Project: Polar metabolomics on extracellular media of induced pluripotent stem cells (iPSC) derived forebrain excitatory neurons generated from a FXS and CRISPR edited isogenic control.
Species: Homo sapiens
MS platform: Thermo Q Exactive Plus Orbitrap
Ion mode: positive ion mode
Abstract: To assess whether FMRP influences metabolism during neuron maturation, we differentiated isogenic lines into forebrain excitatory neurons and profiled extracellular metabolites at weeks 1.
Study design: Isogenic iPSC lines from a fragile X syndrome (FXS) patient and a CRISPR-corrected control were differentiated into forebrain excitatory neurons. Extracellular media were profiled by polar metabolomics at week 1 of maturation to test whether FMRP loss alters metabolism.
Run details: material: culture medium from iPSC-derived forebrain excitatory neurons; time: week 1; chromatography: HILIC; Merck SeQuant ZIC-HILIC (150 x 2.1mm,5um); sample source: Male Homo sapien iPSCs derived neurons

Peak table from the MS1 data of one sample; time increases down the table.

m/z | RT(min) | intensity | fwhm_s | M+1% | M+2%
121.101 | 2.18 | 1.7e5 | 26 | - | -
139.075 | 2.18 | 1.4e5 | 16 | - | -
279.093 | 2.20 | 3.7e5 | 9 | - | -
95.086 | 2.20 | 1.7e5 | 28 | - | -
514.108 | 2.20 | 1.6e5 | 11 | - | -
141.091 | 2.20 | 7.8e4 | 19 | - | -
983.243 | 2.23 | 2.2e5 | 26 | 60 | -
97.065 | 2.23 | 2.1e5 | 14 | - | -
456.129 | 2.23 | 1.7e5 | 10 | - | -
169.086 | 2.23 | 1.6e5 | 11 | - | -
99.044 | 2.23 | 1.1e5 | 23 | - | -
99.056 | 2.23 | 1.0e5 | 6 | - | -
336.201 | 2.23 | 9.4e4 | 6 | - | -
101.060 | 2.23 | 9.0e4 | 10 | - | -
109.065 | 2.23 | 8.8e4 | 20 | - | -
216.196 | 2.25 | 1.1e5 | 4 | - | -
227.128 | 2.25 | 9.9e4 | 10 | - | -
137.096 | 2.25 | 7.5e4 | 17 | - | -
167.107 | 2.25 | 5.8e4 | 20 | - | -
236.128 | 2.27 | 3.6e5 | 7 | - | -
120.081 | 2.27 | 3.3e5 | 11 | - | -
166.086 | 2.27 | 3.0e5 | 10 | - | -
154.053 | 2.27 | 1.8e5 | 10 | - | -
228.196 | 2.27 | 1.6e5 | 13 | - | -
243.207 | 2.27 | 1.2e5 | 7 | - | -
520.333 | 2.27 | 1.1e5 | 7 | - | -
272.258 | 2.27 | 1.1e5 | 17 | - | -
183.102 | 2.27 | 9.6e4 | 19 | - | -
682.234 | 2.27 | 9.3e4 | 10 | - | -
155.107 | 2.27 | 8.0e4 | 17 | - | -
81.070 | 2.27 | 5.3e4 | 14 | - | -
149.096 | 2.27 | 5.0e4 | 7 | - | -
230.248 | 2.30 | 2.6e5 | 10 | - | -
288.253 | 2.30 | 2.3e5 | 16 | - | -
258.243 | 2.30 | 1.7e5 | 10 | - | -
163.148 | 2.30 | 1.2e5 | 9 | - | -
476.306 | 2.30 | 1.2e5 | 10 | - | -
703.213 | 2.30 | 9.8e4 | 10 | - | -
353.048 | 2.30 | 7.6e4 | 6 | - | -
558.197 | 2.30 | 5.2e4 | 6 | - | -
180.175 | 2.32 | 3.4e5 | 9 | - | -
198.185 | 2.32 | 3.0e5 | 9 | - | -
442.112 | 2.32 | 3.0e5 | 10 | - | -
432.280 | 2.32 | 1.9e5 | 10 | - | -
208.170 | 2.32 | 1.9e5 | 10 | - | -
115.076 | 2.32 | 1.3e5 | 19 | - | -
211.181 | 2.32 | 1.1e5 | 29 | - | -
238.199 | 2.32 | 7.2e4 | 40 | - | -
150.091 | 2.32 | 7.0e4 | 9 | - | -
181.159 | 2.32 | 6.3e4 | 7 | - | -
165.139 | 2.32 | 5.8e4 | 10 | - | -
266.172 | 2.35 | 3.8e5 | 7 | - | -
304.248 | 2.35 | 3.0e5 | 10 | 25 | -
778.284 | 2.35 | 3.0e5 | 9 | 37 | -
388.254 | 2.35 | 2.5e5 | 9 | - | -
202.144 | 2.35 | 1.7e5 | 7 | - | -
165.031 | 2.35 | 1.5e5 | 7 | - | -
240.232 | 2.35 | 1.4e5 | 9 | - | -
800.266 | 2.35 | 1.2e5 | 6 | - | -
262.238 | 2.35 | 1.1e5 | 9 | - | -
354.205 | 2.35 | 1.0e5 | 6 | - | -
400.244 | 2.35 | 1.0e5 | 55 | - | -
156.138 | 2.35 | 9.8e4 | 19 | - | -
279.170 | 2.35 | 9.5e4 | 10 | - | -
176.035 | 2.35 | 7.1e4 | 14 | - | -
211.133 | 2.35 | 5.3e4 | 10 | - | -
125.096 | 2.35 | 4.8e4 | 10 | - | -
239.106 | 2.37 | 3.5e5 | 9 | - | -
869.237 | 2.37 | 2.7e5 | 9 | 37 | -
152.071 | 2.37 | 1.9e5 | 11 | - | -
206.154 | 2.37 | 6.5e4 | 23 | - | -
184.133 | 2.37 | 3.7e4 | 9 | - | -
344.228 | 2.39 | 2.9e5 | 9 | - | -
98.985 | 2.39 | 2.5e5 | 6 | - | -
245.186 | 2.39 | 1.9e5 | 9 | - | -
891.219 | 2.39 | 1.7e5 | 9 | - | -
198.113 | 2.39 | 1.2e5 | 19 | - | -
347.103 | 2.39 | 1.1e5 | 10 | - | -
327.201 | 2.39 | 9.3e4 | 9 | - | -
201.160 | 2.39 | 8.3e4 | 66 | - | -
253.165 | 2.39 | 6.3e4 | 13 | - | -
230.067 | 2.39 | 5.6e4 | 6 | - | -
567.163 | 2.42 | 2.4e5 | 12 | - | -
154.053 | 2.42 | 1.9e5 | 68 | - | -
460.159 | 2.42 | 1.8e5 | 13 | - | -
230.175 | 2.42 | 1.6e5 | 12 | - | -
313.176 | 2.42 | 1.3e5 | 22 | - | -
282.137 | 2.42 | 9.8e4 | 50 | - | -
226.012 | 2.42 | 5.8e4 | 14 | - | -
211.144 | 2.42 | 5.2e4 | 13 | - | -
72.045 | 2.42 | 4.5e4 | 12 | - | -
306.264 | 2.44 | 4.1e5 | 7 | 19 | -
193.134 | 2.44 | 3.7e5 | 195 | - | -
283.175 | 2.44 | 3.1e5 | 9 | - | -
300.202 | 2.44 | 2.9e5 | 6 | - | -
280.121 | 2.44 | 2.5e5 | 75 | - | -
188.071 | 2.44 | 1.6e5 | 6 | - | -
468.128 | 2.44 | 1.6e5 | 9 | - | -
234.206 | 2.44 | 1.4e5 | 6 | - | -
302.196 | 2.44 | 1.4e5 | 7 | - | -
261.121 | 2.44 | 1.4e5 | 12 | - | -
205.097 | 2.44 | 1.3e5 | 6 | - | -
265.154 | 2.44 | 1.2e5 | 7 | - | -
185.201 | 2.44 | 1.1e5 | 22 | - | -
215.978 | 2.44 | 1.1e5 | 10 | - | -
172.133 | 2.44 | 1.0e5 | 27 | - | -
212.128 | 2.44 | 9.7e4 | 19 | - | -
188.128 | 2.44 | 9.5e4 | 6 | - | -
214.144 | 2.44 | 9.5e4 | 19 | - | -
196.119 | 2.44 | 8.0e4 | 6 | - | -
240.159 | 2.44 | 7.7e4 | 17 | - | -
118.090 | 2.44 | 7.1e4 | 22 | - | -
184.170 | 2.44 | 6.4e4 | 6 | - | -
208.181 | 2.44 | 5.9e4 | 33 | - | -
132.056 | 2.44 | 4.5e4 | 22 | - | -
198.149 | 2.47 | 4.7e5 | 10 | 9 | -
100.112 | 2.47 | 4.3e5 | 95 | - | -
113.071 | 2.47 | 3.2e5 | 19 | - | -
231.170 | 2.47 | 2.7e5 | 7 | - | -
261.131 | 2.47 | 1.7e5 | 6 | - | -
222.112 | 2.47 | 1.5e5 | 6 | - | -
265.129 | 2.47 | 1.3e5 | 7 | - | -
142.086 | 2.47 | 1.3e5 | 29 | - | -
138.091 | 2.47 | 1.2e5 | 29 | - | -
163.123 | 2.47 | 1.2e5 | 9 | - | -
242.175 | 2.47 | 1.1e5 | 10 | - | -
284.197 | 2.47 | 1.0e5 | 14 | - | -
194.081 | 2.47 | 1.0e5 | 17 | - | -
210.113 | 2.47 | 9.7e4 | 23 | - | -
298.100 | 2.47 | 9.2e4 | 9 | - | -
140.107 | 2.47 | 8.2e4 | 23 | - | -
216.159 | 2.47 | 8.0e4 | 6 | - | -
200.128 | 2.47 | 7.9e4 | 29 | - | -
258.170 | 2.47 | 7.2e4 | 6 | - | -
144.138 | 2.47 | 6.6e4 | 49 | - | -
218.139 | 2.47 | 6.2e4 | 7 | - | -
75.056 | 2.47 | 6.0e4 | 39 | - | -
200.165 | 2.47 | 5.9e4 | 50 | - | -
225.123 | 2.47 | 5.7e4 | 20 | - | -
240.170 | 2.47 | 5.4e4 | 16 | - | -
170.081 | 2.47 | 4.8e4 | 22 | - | -
127.087 | 2.49 | 4.3e5 | 22 | - | -
563.222 | 2.49 | 3.2e5 | 10 | 30 | -
283.111 | 2.49 | 2.7e5 | 11 | 46 | -
128.954 | 2.49 | 1.5e5 | 10 | - | -
114.055 | 2.49 | 9.9e4 | 30 | - | -
235.080 | 2.49 | 7.9e4 | 27 | - | -
133.086 | 2.49 | 7.7e4 | 20 | - | -
182.190 | 2.49 | 6.8e4 | 29 | - | -
224.092 | 2.49 | 6.0e4 | 7 | - | -
132.081 | 2.49 | 5.0e4 | 7 | - | -
302.125 | 2.49 | 4.5e4 | 7 | - | -
118.082 | 2.51 | 1.2e5 | 19 | - | -
212.084 | 2.51 | 1.0e5 | 7 | - | -
178.114 | 2.51 | 9.8e4 | 20 | - | -
106.053 | 2.51 | 7.4e4 | 20 | - | -
209.103 | 2.51 | 4.8e4 | 17 | - | -
236.073 | 2.51 | 4.6e4 | 9 | - | -
82.066 | 2.51 | 3.9e4 | 14 | - | -
174.149 | 2.54 | 1.5e5 | 56 | - | -
228.232 | 2.54 | 1.3e5 | 157 | - | -
320.135 | 2.54 | 8.7e4 | 47 | - | -
108.056 | 2.54 | 6.6e4 | 39 | - | -
222.098 | 2.56 | 2.3e5 | 82 | - | -
155.118 | 2.56 | 1.5e5 | 35 | - | -
144.048 | 2.56 | 1.2e5 | 10 | - | -
112.040 | 2.56 | 6.6e4 | 14 | - | -
136.067 | 2.56 | 6.4e4 | 10 | - | -
96.064 | 2.56 | 5.5e4 | 17 | - | -
168.102 | 2.56 | 5.3e4 | 33 | - | -
198.124 | 2.56 | 4.5e4 | 7 | - | -
183.088 | 2.56 | 4.4e4 | 16 | - | -
215.094 | 2.56 | 4.3e4 | 17 | - | -
187.144 | 2.56 | 3.5e4 | 7 | - | -
158.154 | 2.59 | 3.1e5 | 81 | - | -
478.079 | 2.59 | 1.4e5 | 52 | - | -
118.091 | 2.59 | 9.2e4 | 35 | - | -
265.112 | 2.59 | 7.1e4 | 23 | - | -
268.148 | 2.59 | 6.2e4 | 13 | - | -
353.207 | 2.59 | 5.6e4 | 37 | - | -
230.139 | 2.59 | 5.5e4 | 23 | - | -
147.080 | 2.59 | 5.3e4 | 10 | - | -
217.155 | 2.59 | 3.9e4 | 14 | - | -
192.138 | 2.61 | 2.7e5 | 43 | - | -
100.025 | 2.61 | 2.1e5 | 43 | - | -
216.066 | 2.61 | 2.0e5 | 17 | - | -
217.104 | 2.61 | 1.6e5 | 17 | - | -
118.065 | 2.61 | 1.5e5 | 50 | - | -
208.110 | 2.61 | 9.4e4 | 22 | - | -
173.071 | 2.61 | 9.3e4 | 9 | - | -
137.046 | 2.61 | 9.0e4 | 27 | - | -
281.107 | 2.61 | 8.1e4 | 24 | - | -
197.129 | 2.61 | 6.5e4 | 19 | - | -
400.359 | 2.61 | 6.4e4 | 42 | - | -
133.080 | 2.61 | 5.2e4 | 27 | - | -
161.082 | 2.61 | 5.0e4 | 24 | - | -
190.134 | 2.61 | 4.7e4 | 9 | - | -
236.164 | 2.61 | 4.4e4 | 66 | - | -
227.139 | 2.61 | 4.4e4 | 14 | - | -
149.060 | 2.63 | 4.9e4 | 10 | - | -
